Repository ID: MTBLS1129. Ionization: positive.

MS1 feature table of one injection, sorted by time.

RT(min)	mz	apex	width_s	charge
6.77	625.395	6.4e3	7	-
6.77	516.305	5.6e3	3	1
6.77	82.014	4.7e3	32	-
6.77	489.232	4.6e3	7	-
6.77	476.311	4.4e3	7	-
6.77	266.638	6.1e3	3	2
6.77	234.037	4.4e3	6	-
6.78	546.398	1.0e4	6	1
6.78	406.264	5.7e3	15	-
6.78	239.969	5.3e3	3	-
6.78	229.142	4.6e3	4	-
6.79	512.309	1.2e4	4	-
6.79	677.340	7.8e3	3	1
6.79	485.233	7.7e3	3	-
6.79	264.640	7.7e3	3	-
6.79	534.392	6.6e3	5	1
6.79	217.104	6.5e3	18	-
6.79	537.356	1.3e4	2	-
6.79	560.386	5.3e3	2	-
6.79	528.279	4.9e3	3	-
6.80	143.996	1.3e4	29	-
6.80	287.662	7.3e3	4	-
6.80	534.386	6.1e3	4	-
6.80	502.371	5.5e3	6	-
6.80	134.117	5.4e3	30	-
6.80	341.265	5.3e3	3	-
6.80	558.350	4.6e3	6	-
6.80	142.977	2.0e4	29	-
6.80	110.008	1.2e4	30	-
6.80	125.084	7.5e3	20	-
6.80	128.018	6.4e3	30	-
6.80	669.416	4.3e3	19	-
6.81	360.361	3.7e4	3	1
6.81	167.012	8.5e3	29	-
6.81	255.942	6.0e3	9	-
6.81	341.270	5.4e3	5	-
6.81	261.127	4.3e3	6	-
6.81	239.966	5.4e3	27	-
6.81	463.302	5.0e3	5	-
6.82	184.002	7.3e3	20	-
6.83	375.250	6.0e3	7	1
6.84	428.584	2.3e4	3	1
6.84	419.273	5.1e3	6	-
6.84	399.769	4.5e3	23	-
6.84	474.295	1.7e4	4	1
6.84	447.219	7.8e3	4	1
6.84	472.362	5.0e3	3	-
6.84	516.361	4.5e3	3	-
6.85	452.530	7.0e3	3	-
6.85	369.348	5.4e3	22	-
6.85	450.353	1.9e4	3	1
6.86	449.277	2.5e4	5	-
6.86	574.386	1.0e4	4	1
6.86	480.309	6.0e3	7	-
6.87	313.273	1.1e4	8	1
6.87	507.265	8.6e3	6	-
6.87	725.555	4.4e3	4	1
6.87	526.287	8.8e3	2	-
6.87	538.246	8.4e3	4	1
6.87	523.234	7.9e3	7	-
6.87	518.252	6.8e3	4	1
6.87	310.310	6.4e3	5	-
6.87	302.617	4.9e3	4	2
6.88	482.546	3.3e4	3	1
6.88	477.228	2.9e4	4	1
6.88	476.370	1.6e4	3	-
6.88	454.605	1.2e4	2	-
6.88	501.297	9.6e3	3	2
6.88	566.275	7.7e3	4	1
6.88	588.256	5.7e3	4	1
6.88	262.123	5.5e3	6	-
6.88	261.653	5.0e3	4	-
6.88	461.261	4.4e3	3	-
6.88	273.163	6.1e3	3	-
6.89	562.326	6.9e3	3	1
6.90	506.357	4.9e3	3	-
6.90	330.247	4.7e3	6	-
6.90	631.329	4.7e3	4	-
6.90	491.337	4.3e3	3	-
6.90	524.602	1.6e4	3	-
6.90	608.324	1.2e4	4	1
6.90	184.072	8.7e3	3	-
6.91	312.362	1.0e4	3	-
6.91	323.639	4.7e3	4	-
6.92	400.378	1.6e4	3	1
6.92	450.292	6.4e3	7	1
6.93	255.945	5.4e3	4	-
6.93	472.357	5.0e3	9	-
6.93	337.103	4.6e3	26	-
6.94	115.963	8.8e3	32	-
6.94	301.073	4.6e3	23	-
6.95	217.104	7.4e3	3	-
6.95	234.040	5.2e3	15	-
6.95	625.391	7.0e3	18	-
6.95	669.412	4.7e3	4	-
6.96	184.002	6.7e3	4	-
6.96	215.089	5.2e3	3	-
6.96	229.139	4.5e3	11	-
6.96	478.328	2.0e4	4	1
6.96	309.203	1.7e4	3	1
6.96	413.271	4.5e3	5	-
6.97	225.911	1.1e4	21	-
6.97	125.085	9.1e3	6	-
6.97	481.410	7.0e3	4	-
6.97	185.114	6.1e3	22	-
6.97	149.081	4.8e3	20	-
6.97	481.405	6.4e3	5	-
6.97	282.631	6.0e3	3	-
6.97	297.237	5.4e3	3	1
6.97	669.416	4.6e3	13	1
6.97	564.263	4.5e3	3	-
6.98	184.985	7.5e3	23	-
6.98	548.293	6.6e3	3	1
6.98	605.549	5.0e3	28	-
6.98	508.338	3.5e4	4	1
6.98	367.321	2.1e4	4	1
6.99	530.316	5.6e3	3	-
6.99	574.381	4.5e3	4	-
6.99	480.404	2.5e4	4	-
6.99	725.555	2.0e4	2	1
6.99	752.515	1.4e4	3	1
6.99	808.581	1.3e4	2	1
6.99	778.532	1.2e4	2	1
6.99	810.594	9.0e3	3	-
6.99	285.241	8.2e3	3	-
6.99	441.188	7.1e3	3	-
6.99	854.558	5.4e3	1	-
7.00	572.368	3.4e4	2	-
7.00	426.215	2.5e4	4	-
7.00	448.290	1.2e4	3	-
7.00	828.543	1.1e4	2	1
7.00	804.549	9.3e3	3	1
7.00	583.265	8.9e3	4	-
7.00	802.524	8.8e3	2	1
7.00	588.258	7.8e3	4	-
7.00	302.617	7.8e3	5	2
7.00	279.612	7.0e3	5	-
7.00	567.283	6.7e3	4	1
7.00	495.238	5.5e3	5	-
7.00	403.230	5.3e3	3	-
7.00	542.256	4.6e3	3	-
7.00	269.643	3.7e4	5	2
7.00	518.252	2.1e4	5	1
7.00	512.282	1.3e4	4	2
7.00	529.255	1.2e4	3	2
7.00	781.551	5.6e3	9	-
7.00	411.763	5.0e3	3	2
7.01	338.342	1.5e4	3	-
7.01	167.990	7.8e3	3	-
7.02	566.276	2.5e4	4	-
7.02	760.926	2.1e4	3	2
7.02	520.777	1.5e4	4	-
7.02	271.980	9.1e3	6	-
7.02	579.272	5.5e3	3	-
7.02	367.183	5.5e3	4	2
7.02	769.911	5.3e3	4	2
7.02	787.601	4.6e3	15	-
7.02	757.553	4.4e3	10	-
7.02	482.946	2.6e4	2	-
7.02	273.163	2.5e4	5	-
7.02	485.157	1.7e4	3	-
7.02	290.141	1.3e4	5	-
7.02	486.618	1.2e4	2	-
7.02	958.539	1.2e4	4	1
7.02	464.703	1.1e4	3	-
7.02	252.649	1.1e4	4	-
7.02	940.530	1.1e4	4	-
7.02	504.712	8.9e3	3	-
7.02	459.217	8.6e3	5	1
7.02	443.253	8.3e3	4	-
7.02	341.638	7.5e3	3	-
7.02	752.937	7.1e3	3	2
7.02	501.527	6.7e3	3	-
7.02	704.575	6.3e3	3	1
7.02	262.156	5.1e3	4	-
7.02	494.810	4.8e3	4	-
7.02	268.623	4.8e3	4	-
7.03	421.271	2.2e4	4	1
7.03	500.245	1.6e4	5	-
7.03	503.291	7.3e3	3	2
7.03	270.625	6.3e3	4	-
7.04	442.388	7.6e3	3	1
7.04	773.961	4.5e3	3	2
7.05	184.073	1.6e4	4	-
7.05	273.670	1.4e4	3	2
7.05	781.951	8.9e3	3	1
7.05	514.333	2.6e4	3	2
7.05	526.178	2.2e4	2	-
7.05	531.310	1.6e4	4	2
7.05	500.798	7.7e3	4	-
7.05	311.164	6.9e3	3	-
7.05	491.792	5.0e3	4	-
7.05	294.691	4.9e3	3	2
7.06	627.471	1.7e4	3	1
7.06	294.185	1.1e4	3	1
7.06	528.913	1.0e4	3	-
7.06	535.855	7.6e3	2	-
7.06	533.303	7.2e3	2	1
7.06	291.645	6.1e3	3	2
7.06	794.990	5.2e3	3	2
7.06	282.673	1.9e4	5	-
7.06	530.376	1.2e4	3	-
7.06	541.295	1.0e4	4	2
7.06	805.025	6.2e3	2	2
7.07	546.775	2.5e4	3	-
7.07	646.277	2.1e4	4	1
7.07	600.402	1.3e4	4	1
7.07	552.333	8.2e3	3	2
7.07	592.344	7.4e3	4	1
7.07	535.354	6.6e3	3	-
7.07	303.191	6.0e3	4	2
7.07	546.898	5.3e3	2	-
7.07	290.665	2.4e4	5	-
7.07	625.309	1.1e4	3	-
7.07	626.301	6.3e3	4	-
7.07	332.626	5.9e3	4	-
7.07	554.331	5.8e3	3	2
7.07	315.648	4.3e3	4	2
7.08	631.328	2.8e4	3	1
7.08	323.639	1.0e4	4	-
7.08	735.417	7.0e3	4	1
7.08	614.336	6.3e3	3	-
7.08	622.384	6.0e3	3	1
7.09	570.473	6.6e3	3	1
7.10	535.831	6.4e3	2	-
7.11	61.008	4.7e3	25	-
7.11	514.305	7.5e3	3	-
7.11	234.040	5.9e3	6	-
7.12	503.244	2.5e4	4	-
7.12	215.089	4.9e3	3	-
7.13	508.747	9.1e3	3	-
7.13	336.323	6.8e3	4	1
7.13	265.660	6.4e3	4	2
7.13	297.237	5.9e3	3	1
7.13	428.335	5.9e3	15	-
7.14	311.254	1.5e4	4	-
7.14	221.120	1.4e4	3	-
7.14	286.681	5.2e3	5	-
7.14	219.210	4.4e3	4	-
7.14	588.344	7.9e3	4	1
7.14	475.278	6.9e3	3	-
7.14	351.249	4.4e3	5	-
7.15	550.623	3.1e4	3	1
7.15	634.336	1.1e4	4	1
7.15	237.219	1.1e4	5	1
7.15	413.220	1.0e4	3	1
7.15	329.267	9.6e3	4	1
7.15	513.294	6.8e3	4	-
7.15	441.237	4.9e3	4	-
7.15	184.111	1.0e4	4	2
7.15	475.285	6.9e3	5	-
7.15	706.521	5.3e3	3	1
7.16	450.306	6.7e3	3	-
7.16	303.667	6.1e3	3	2
7.16	704.521	5.9e3	7	-
7.16	110.008	8.4e3	9	-
7.16	214.917	7.8e3	8	-
7.16	339.289	7.0e3	15	-
7.17	488.357	2.3e4	6	1
7.17	142.977	1.0e4	21	-
7.17	167.012	5.1e3	9	-
7.17	84.960	1.1e4	10	-
7.18	225.911	8.2e3	29	-
7.19	669.421	4.8e3	7	-
7.20	341.179	2.1e4	3	1
7.20	359.150	6.2e3	3	1
7.20	388.394	8.6e3	3	1
7.21	285.221	7.7e3	3	-
7.21	867.541	6.0e3	6	1
7.21	768.581	5.9e3	8	-
7.21	828.547	2.2e4	7	1
7.21	802.530	1.3e4	7	1
7.21	534.302	9.5e3	3	-
7.21	788.613	8.4e3	17	-
7.21	502.260	8.1e3	4	-
7.21	753.524	8.0e3	8	1
7.21	757.558	7.0e3	4	-
7.21	779.534	6.2e3	5	-
7.21	803.526	5.2e3	7	-
7.21	835.659	4.3e3	6	-
7.22	725.554	3.3e4	6	1
7.22	804.547	1.6e4	7	1
7.22	778.534	1.6e4	7	1
7.22	484.250	1.5e4	4	-
7.22	810.593	1.3e4	8	1
7.22	854.564	8.1e3	7	1
7.22	506.297	8.1e3	5	-
7.22	261.646	7.2e3	5	-
7.22	567.275	6.8e3	4	-
7.22	798.539	4.5e3	3	-
7.22	445.268	3.1e4	3	1
7.22	448.319	2.0e4	4	-
7.22	450.333	1.7e4	4	1
7.22	253.652	1.7e4	3	-
7.22	488.534	1.5e4	3	-
7.22	467.940	1.4e4	3	-
7.22	969.592	1.2e4	3	1
7.22	392.292	1.2e4	4	1
7.22	456.622	1.0e4	2	-
7.22	931.646	9.8e3	3	1
7.22	477.313	8.9e3	2	2
7.22	265.166	7.2e3	4	2
7.22	809.588	6.5e3	8	-
7.22	486.817	6.3e3	3	-
7.22	282.143	5.3e3	4	-
7.22	425.302	4.7e3	2	-
7.22	447.282	4.4e3	5	-
7.23	522.248	2.3e4	4	1
7.23	312.327	1.9e4	3	1
7.23	735.414	6.7e3	4	1
7.23	478.323	6.1e3	4	-
7.23	423.284	5.6e3	4	-
7.23	244.651	4.9e3	4	-
7.23	313.326	4.4e3	4	-
7.24	530.351	1.6e4	3	-
7.24	283.137	9.8e3	8	-
7.24	441.785	6.9e3	3	2
7.25	209.120	1.5e4	3	2
7.25	565.265	7.8e3	8	-
7.25	733.401	7.1e3	3	1
7.25	274.673	4.8e3	3	2
7.25	504.401	4.5e3	3	-
7.26	401.265	2.9e4	4	1
7.26	282.635	3.5e4	8	-
7.26	445.119	9.2e3	3	1
7.26	429.089	4.5e3	3	-
7.26	705.581	4.3e3	10	-
7.27	485.112	3.1e4	3	1
7.27	421.270	7.7e3	12	1
7.27	564.261	3.4e4	9	-
7.27	526.546	1.6e4	6	-
7.27	477.226	5.9e3	5	-
7.28	496.341	1.3e4	5	1
7.28	582.234	9.7e3	12	1
7.28	472.355	4.3e3	5	-
7.28	317.181	1.2e4	3	-
7.28	534.359	1.0e4	10	1
7.28	570.275	1.0e4	16	-
7.28	354.294	9.4e3	10	-
7.28	335.151	7.2e3	3	1
7.29	317.177	1.1e4	3	1
7.29	229.142	5.5e3	2	-
7.29	598.386	4.7e3	4	1
7.29	586.242	6.3e3	12	1
7.29	538.390	4.5e3	3	-
7.30	340.394	6.2e3	4	-
7.30	577.412	1.6e4	83	-
7.30	751.414	8.6e3	3	-
7.30	508.432	5.2e3	3	1
7.31	514.326	2.8e4	4	1
7.31	492.573	7.6e3	3	-
7.32	189.127	7.0e3	4	-
7.32	669.417	5.1e3	10	-
7.32	319.192	6.9e3	4	1
7.32	460.271	6.4e3	6	-
7.32	206.106	5.1e3	3	2
7.33	197.121	3.8e4	3	2
7.33	245.227	2.6e4	4	1
7.33	439.236	2.5e4	4	1
7.33	355.283	2.5e4	3	1
7.33	374.257	6.7e3	2	1
7.33	459.772	5.2e3	3	-
7.33	456.224	4.5e3	4	-
7.33	536.407	7.7e3	4	-
7.33	189.131	6.8e3	3	-
7.33	423.259	6.0e3	4	1
7.34	427.284	1.7e4	3	-
7.34	480.309	5.9e3	4	1
7.34	339.286	4.8e3	18	-
7.35	326.304	8.0e3	5	1
7.35	134.117	5.0e3	28	-
7.36	413.267	7.6e3	12	-
7.36	311.256	5.1e3	6	-
7.36	344.260	4.4e3	5	-
7.37	494.315	5.8e3	2	-
7.37	428.333	6.7e3	9	-
7.37	450.298	6.4e3	6	-
7.37	133.063	4.9e3	31	-
7.38	143.958	7.5e3	29	-
7.38	553.325	5.3e3	19	1
7.39	217.104	8.8e3	28	-
7.39	185.114	6.2e3	29	-
7.39	371.265	4.6e3	6	-
7.39	166.104	4.9e3	12	-
7.40	184.985	8.8e3	29	-
7.40	337.103	5.1e3	30	-
7.40	496.339	2.9e4	4	1
7.40	361.234	1.5e4	19	1
7.40	735.417	1.3e4	3	1
7.40	518.322	6.2e3	3	-
7.40	472.361	5.7e3	17	-
7.40	149.081	5.7e3	29	-
7.40	215.093	5.6e3	54	-
7.40	406.261	5.2e3	7	-
7.41	552.329	1.6e4	12	-
7.41	229.142	6.0e3	3	-
7.41	472.366	5.2e3	3	-
7.41	478.327	6.7e3	12	1
7.41	574.310	5.3e3	15	1
7.42	142.982	6.2e3	2	-
